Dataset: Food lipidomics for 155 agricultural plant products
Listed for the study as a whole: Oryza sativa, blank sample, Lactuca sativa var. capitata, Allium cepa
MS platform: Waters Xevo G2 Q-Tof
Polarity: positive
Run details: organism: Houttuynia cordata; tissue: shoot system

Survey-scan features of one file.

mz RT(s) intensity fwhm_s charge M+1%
682.609 470 2.5e4 8 1 43
749.618 470 1.4e4 7 - -
883.752 470 4.5e3 9 - -
685.622 470 3.0e3 8 - -
809.709 470 2.8e3 9 - -
362.316 470 2.5e3 20 - -
751.631 470 2.5e3 10 - -
644.593 473 2.1e4 8 1 51
857.516 473 1.8e4 9 1 49
855.514 473 1.6e4 9 - -
389.341 473 5.0e3 15 1 24
837.727 473 2.6e3 16 - -
912.786 476 6.5e3 5 1 27
1036.867 476 5.1e3 15 - -
745.589 476 2.5e3 12 1 46
870.749 477 7.8e4 10 1 61
911.776 477 6.1e3 5 - -
1062.878 477 3.0e3 11 1 87
896.764 479 1.2e5 7 1 66
938.804 479 9.0e3 7 1 43
937.792 479 8.4e3 10 - -
1037.867 479 4.5e3 12 - -
647.666 479 2.8e3 7 - -
966.816 481 4.1e3 6 - -
1022.884 481 4.0e3 8 1 66
754.704 482 4.6e3 4 1 45
1049.902 483 3.8e3 7 1 56
658.610 484 3.4e4 6 1 48
641.584 484 7.9e3 6 1 41
699.635 484 7.4e3 6 - -
700.648 484 5.7e3 5 - -
696.626 484 2.8e3 8 1 45
782.706 486 4.5e3 9 1 75
922.783 487 7.6e3 6 1 75
630.616 489 7.1e3 5 1 55
808.737 489 2.6e3 7 - -
884.767 489 4.0e3 7 1 62
967.824 489 3.6e3 17 1 60
682.646 489 5.5e3 5 1 62
1022.884 489 2.6e3 5 - -
966.823 491 4.8e3 5 - -
846.750 492 1.9e4 6 1 52
872.765 494 6.3e4 6 1 62
768.715 494 9.7e3 6 1 49
914.805 494 6.7e3 8 - -
913.793 495 4.9e3 6 - -
751.689 495 3.4e3 6 1 54
814.722 495 3.2e3 8 1 73
940.816 497 5.7e3 9 1 62
898.782 498 6.2e4 8 1 59
939.805 498 5.2e3 8 - -
710.643 500 1.8e4 7 1 45
672.628 501 1.2e4 6 1 45
936.787 502 6.9e3 7 1 86
698.644 503 1.5e4 6 1 51
924.804 504 8.4e3 6 1 66
722.702 505 3.6e3 6 1 52
925.815 505 7.1e3 2 1 57
871.577 506 3.7e3 36 1 68
822.755 506 3.4e3 8 - -
536.437 506 2.5e3 11 1 31
926.830 507 2.7e3 1 - -
968.830 507 2.6e3 2 - -
848.774 510 1.7e4 5 1 65
361.310 510 1.2e4 6 1 28
874.789 512 3.4e4 7 1 58
916.822 513 2.9e3 7 1 56
686.645 514 2.1e4 9 1 51
669.618 514 4.8e3 7 1 44
727.668 514 4.0e3 6 - -
728.681 514 3.2e3 8 1 55
915.818 514 3.1e3 9 - -
712.662 515 1.2e4 7 1 50
900.804 517 2.6e4 9 1 69
690.620 519 6.8e3 9 1 56
395.366 519 3.9e3 8 1 35
658.651 519 3.0e3 5 1 55
704.634 521 4.7e4 8 1 55
409.382 521 4.3e4 8 1 31
203.178 521 2.7e3 9 - -
926.821 522 5.1e3 13 1 63
796.755 522 4.2e3 6 1 55
842.764 522 3.7e3 7 1 46
950.837 526 9.1e3 6 1 68
824.770 526 3.8e3 9 1 51
1047.901 526 3.1e3 9 1 84
992.863 526 2.7e3 5 - -
964.815 527 8.1e4 8 1 73
1005.842 527 1.2e4 8 1 88
747.607 527 8.3e3 8 1 60
1055.689 527 2.7e3 7 - -
678.617 529 8.4e3 6 1 48
383.367 529 6.2e3 7 - -
850.789 530 1.0e4 6 1 55
738.676 530 6.4e3 8 1 58
700.659 531 5.5e3 6 1 50
750.733 533 4.5e3 6 1 51
876.804 534 1.7e4 8 1 64
423.397 535 5.6e3 8 1 26
389.341 535 3.9e3 8 - -
776.748 535 2.5e3 7 - -
718.653 536 6.8e3 6 1 49
1367.247 537 6.7e3 8 1 80
692.633 539 8.9e4 8 1 54
397.382 539 5.0e4 8 1 31
902.819 539 1.5e4 8 1 59
734.675 539 3.0e3 8 - -
706.646 544 1.6e4 7 - -
409.382 545 1.9e4 7 1 35
1042.854 545 4.3e3 12 1 73
714.670 546 2.6e3 8 - -
1075.921 547 4.8e3 8 1 78
929.831 549 4.0e3 11 1 43
928.829 549 6.1e3 6 - -
954.841 550 3.7e3 4 1 67
828.777 550 3.2e3 4 1 50
978.856 550 5.5e3 6 - -
870.786 551 3.0e3 4 1 63
871.571 551 2.9e3 59 - -
383.367 552 3.1e3 7 1 36
680.637 552 2.5e3 3 1 70
680.628 553 3.9e3 7 1 45
1033.864 554 5.8e3 9 - -
992.837 555 4.3e4 7 1 72
1034.872 555 6.9e3 7 1 54
747.604 555 3.6e3 8 1 55
1035.872 555 3.5e3 7 1 23
878.813 559 4.1e3 7 1 63
720.665 560 3.1e3 7 1 53
423.398 560 3.0e3 7 1 37
904.829 562 4.6e3 10 1 64
694.647 563 4.2e4 8 1 54
397.382 563 3.4e4 8 1 27
1371.268 563 4.4e3 7 1 123
778.766 563 2.7e3 10 1 63
818.773 564 6.1e3 6 1 59
361.310 565 6.4e4 8 1 28
833.753 566 4.4e3 8 1 61
844.787 566 3.2e3 7 1 35
830.773 568 2.3e4 7 1 62
930.845 568 4.7e3 8 1 60
956.867 570 5.8e3 11 1 85
1103.962 570 2.6e3 7 1 76
956.858 571 6.3e3 8 1 78
409.382 573 8.1e3 7 1 35
545.507 573 3.6e3 6 1 43
389.342 575 2.9e3 4 - -
982.880 577 7.0e3 5 1 76
1006.894 578 5.0e3 5 1 72
1032.911 579 3.7e3 4 1 70
856.811 579 2.5e3 5 - -
882.829 581 2.9e3 6 1 64
375.325 581 9.6e3 7 1 30
1061.903 583 5.4e3 8 1 86
1020.875 585 3.3e4 11 1 76
747.604 585 4.3e3 9 1 52
1063.912 586 3.0e3 9 - -
1046.890 589 1.9e4 11 1 77
932.865 589 3.0e3 12 1 67
397.383 591 1.3e4 7 1 34
958.883 593 6.0e3 9 1 72
696.664 593 5.1e3 7 1 52
984.897 596 1.6e4 6 1 66
858.812 597 3.8e3 7 1 59
389.341 598 2.4e4 8 1 27
1054.975 601 3.2e3 6 1 86
1034.908 603 2.6e3 4 1 60
1010.911 604 5.5e3 6 1 66
1034.922 605 2.7e3 5 - -
884.842 610 2.5e4 6 1 63
926.876 610 4.1e3 6 1 50
925.870 611 3.0e3 7 - -
403.356 614 2.7e3 7 1 28
1049.910 615 5.9e3 9 - -
1050.912 616 2.7e3 5 - -
1048.906 616 7.7e3 9 - -
986.911 617 1.3e4 6 1 70
1012.927 624 1.4e4 6 1 65
361.311 626 3.1e3 8 - -
898.859 626 5.4e3 5 1 60
1056.989 627 5.8e3 6 1 80
541.461 629 6.2e3 6 1 36
417.372 630 5.3e3 7 - -
953.897 640 3.5e3 6 - -
912.872 641 2.6e4 6 1 68
954.911 641 4.8e3 6 1 39
1014.942 645 1.1e4 6 1 79
1040.962 652 4.5e3 6 1 65
1085.023 655 4.1e3 6 1 93
926.893 656 8.1e3 6 - -
361.312 657 2.6e3 3 - -
927.896 657 5.1e3 6 - -
569.494 658 3.0e3 7 - -
361.309 658 3.3e3 5 - -
940.907 673 8.9e3 7 1 65
1042.976 674 2.7e3 6 - -
